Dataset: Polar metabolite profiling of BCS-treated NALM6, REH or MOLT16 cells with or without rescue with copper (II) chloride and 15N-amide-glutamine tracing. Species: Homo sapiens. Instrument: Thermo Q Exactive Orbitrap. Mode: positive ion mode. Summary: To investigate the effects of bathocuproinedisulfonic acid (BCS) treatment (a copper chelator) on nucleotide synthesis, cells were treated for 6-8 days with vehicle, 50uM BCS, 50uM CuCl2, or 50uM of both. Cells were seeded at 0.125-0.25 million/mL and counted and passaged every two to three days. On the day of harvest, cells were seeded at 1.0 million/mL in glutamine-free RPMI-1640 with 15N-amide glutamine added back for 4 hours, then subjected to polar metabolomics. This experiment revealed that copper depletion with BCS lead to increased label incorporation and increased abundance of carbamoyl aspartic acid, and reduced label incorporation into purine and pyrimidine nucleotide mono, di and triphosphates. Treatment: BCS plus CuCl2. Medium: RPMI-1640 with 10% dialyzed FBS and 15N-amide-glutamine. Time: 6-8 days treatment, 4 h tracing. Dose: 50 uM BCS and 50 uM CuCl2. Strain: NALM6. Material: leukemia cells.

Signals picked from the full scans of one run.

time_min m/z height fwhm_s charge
9.51 391.097 6.9e5 13 -
9.51 172.061 5.0e5 13 -
9.51 155.043 4.4e5 9 -
9.51 290.097 3.7e5 7 -
9.51 285.068 3.7e5 9 -
9.51 170.096 2.2e5 51 -
9.51 332.077 2.1e5 10 -
9.51 150.128 1.9e5 15 -
9.51 298.038 1.6e5 9 -
9.51 81.045 1.2e5 20 -
9.53 355.067 5.9e5 9 -
9.53 338.118 5.8e5 10 -
9.53 252.107 4.7e5 12 -
9.53 507.114 4.0e5 9 -
9.53 102.128 1.2e5 9 -
9.55 289.236 6.3e5 697 1
9.55 566.103 3.7e5 6 -
9.55 281.060 3.7e5 26 -
9.55 75.031 1.8e5 9 -
9.55 386.107 1.5e5 9 -
9.55 115.039 1.1e5 12 -
9.58 368.089 6.0e5 15 -
9.58 184.058 5.8e5 22 -
9.58 85.028 4.8e5 25 -
9.58 96.044 4.3e5 29 -
9.58 146.165 4.2e5 47 -
9.58 187.127 3.7e5 750 -
9.58 195.123 2.8e5 114 -
9.58 103.052 2.4e5 10 -
9.58 80.049 2.1e5 13 -
9.58 71.072 2.0e5 13 -
9.60 222.029 9.3e5 16 -
9.60 184.139 5.8e5 13 -
9.60 538.135 4.2e5 15 -
9.60 198.051 3.4e5 15 -
9.60 295.112 2.7e5 15 -
9.60 213.160 2.3e5 323 -
9.60 173.201 2.1e5 52 -
9.63 219.097 5.2e5 13 -
9.63 446.067 3.8e5 20 -
9.63 353.106 2.9e5 15 -
9.63 150.027 2.4e5 32 -
9.63 346.061 1.9e5 12 -
9.63 433.329 1.7e5 101 -
9.65 80.973 4.2e5 7 -
9.65 71.073 4.2e5 12 -
9.65 421.109 3.9e5 12 -
9.65 297.587 2.8e5 10 -
9.65 156.042 2.5e5 10 -
9.65 317.081 2.5e5 12 -
9.65 151.068 2.2e5 12 -
9.68 86.096 9.0e5 10 -
9.68 399.127 7.4e5 13 -
9.68 110.057 6.9e5 12 -
9.68 516.152 4.5e5 17 -
9.68 166.026 3.7e5 15 -
9.68 172.153 3.3e5 561 -
9.68 339.106 3.1e5 13 -
9.68 179.064 2.9e5 64 -
9.68 551.158 2.5e5 9 -
9.68 117.102 2.0e5 48 -
9.70 252.087 2.9e5 18 -
9.70 167.082 2.9e5 26 -
9.70 90.091 2.3e5 44 -
9.70 81.045 1.4e5 69 -
9.72 242.126 4.4e5 16 -
9.72 416.000 3.0e5 18 -
9.72 158.165 2.8e5 32 -
9.75 184.007 5.1e5 20 -
9.75 184.045 4.2e5 17 -
9.75 395.159 3.5e5 13 -
9.75 127.039 1.5e5 22 -
9.75 444.378 1.4e5 32 -
9.77 263.049 5.0e5 22 -
9.77 184.100 3.9e5 12 -
9.77 239.148 2.4e5 359 -
9.77 460.203 1.5e5 51 -
9.80 264.046 4.4e5 20 -
9.80 245.076 2.4e5 54 -
9.80 285.068 2.2e5 13 -
9.80 200.184 1.2e5 26 -
9.80 129.066 1.1e5 10 -
9.82 419.314 6.3e5 692 -
9.82 345.104 4.7e5 13 -
9.82 204.044 1.3e5 12 -
9.85 691.133 6.7e5 13 -
9.85 118.079 5.7e5 13 -
9.85 74.024 4.0e5 16 -
9.85 340.026 4.0e5 23 -
9.85 529.047 2.7e5 13 -
9.85 76.459 2.0e5 9 -
9.85 244.165 1.0e5 10 -
9.85 128.107 9.4e4 12 -
9.87 136.061 4.2e5 12 -
9.87 376.097 1.6e5 7 -
9.87 160.133 1.3e5 10 -
9.87 663.452 1.1e5 20 -
9.87 139.988 9.9e4 7 -
9.89 171.138 7.1e5 698 -
9.89 336.139 2.6e5 12 -
9.89 92.046 2.1e5 10 -
9.89 110.071 1.9e5 75 -
9.89 135.042 1.8e5 13 -
9.89 407.080 1.7e5 16 -
9.89 177.033 1.2e5 12 -
9.89 340.987 1.1e5 12 -
9.92 543.026 2.9e5 16 -
9.92 238.092 2.7e5 34 -
9.92 376.025 2.1e5 6 -
9.92 157.061 2.0e5 32 -
9.92 570.128 1.8e5 12 -
9.92 270.102 1.7e5 66 -
9.92 126.266 1.2e5 9 -
9.94 98.984 7.3e5 15 -
9.94 437.091 6.2e5 20 -
9.94 400.145 2.6e5 9 -
9.94 279.081 2.5e5 25 -
9.94 479.087 1.8e5 15 -
9.94 247.092 1.4e5 39 -
9.94 328.123 1.3e5 10 -
9.94 393.289 1.1e5 13 -
9.94 72.081 9.6e4 16 -
9.97 261.071 9.2e5 18 -
9.97 454.118 6.0e5 18 -
9.97 398.080 4.7e5 12 -
9.97 584.144 3.9e5 18 -
9.97 301.052 2.0e5 13 -
9.97 560.076 2.0e5 15 -
9.97 315.079 1.7e5 12 -
9.97 216.086 1.6e5 22 -
9.97 397.068 1.5e5 15 -
9.97 271.103 1.3e5 16 -
9.97 309.078 1.3e5 7 -
9.97 330.064 1.1e5 9 -
9.97 129.102 1.1e5 12 -
9.99 322.087 6.0e5 16 -
9.99 196.061 5.5e5 16 -
9.99 195.003 2.3e5 16 -
9.99 981.137 2.2e5 12 -
9.99 721.502 1.4e5 16 -
9.99 180.066 1.2e5 20 -
9.99 616.168 1.1e5 7 -
9.99 295.101 1.0e5 10 -
9.99 89.071 1.0e5 23 -
9.99 208.081 9.9e4 16 -
9.99 300.200 8.5e4 9 -
10.02 118.079 5.6e5 63 -
10.02 602.156 4.6e5 15 1
10.02 530.055 3.6e5 15 -
10.02 214.071 3.3e5 28 -
10.02 350.087 2.8e5 15 -
10.02 227.066 1.4e5 10 -
10.02 413.063 1.2e5 15 -
10.02 431.074 1.2e5 6 -
10.02 154.050 1.1e5 23 -
10.02 243.049 9.8e4 7 -
10.02 132.102 8.6e4 13 -
10.04 499.063 3.8e5 18 1
10.04 277.054 2.8e5 16 -
10.04 164.085 2.5e5 22 -
10.04 262.091 1.8e5 28 -
10.04 369.052 1.5e5 16 -
10.04 214.032 1.3e5 13 -
10.04 243.060 1.2e5 9 -
10.04 178.123 1.1e5 7 -
10.04 323.095 9.8e4 13 -
10.06 341.062 6.9e5 15 -
10.06 321.043 6.3e5 13 -
10.06 348.074 1.8e5 22 -
10.06 329.047 1.3e5 19 -
10.06 261.059 1.2e5 15 -
10.06 448.047 1.2e5 9 -
10.06 277.149 1.1e5 9 -
10.09 166.062 9.0e5 20 -
10.09 114.091 5.1e5 577 -
10.09 321.052 4.4e5 17 -
10.09 280.101 4.0e5 31 -
10.09 74.023 3.1e5 9 -
10.09 256.094 1.7e5 38 -
10.09 188.054 1.4e5 16 -
10.09 344.057 1.3e5 12 -
10.09 326.039 1.3e5 9 -
10.09 202.071 1.3e5 42 -
10.09 289.102 1.2e5 12 -
10.09 270.044 1.2e5 16 -
10.09 155.082 8.3e4 9 -
10.09 463.088 7.8e4 12 -
10.11 185.092 3.1e5 44 -
10.11 124.087 2.0e5 51 -
10.11 187.024 1.9e5 31 -
10.11 452.012 1.8e5 25 -
10.11 169.079 1.3e5 20 -
10.11 251.185 1.3e5 31 -
10.11 123.100 1.2e5 22 -
10.11 175.072 1.1e5 9 -
10.14 158.154 6.0e5 152 -
10.14 212.043 3.8e5 13 -
10.14 774.144 2.9e5 10 1
10.14 481.118 1.4e5 9 -
10.14 150.128 1.3e5 15 -
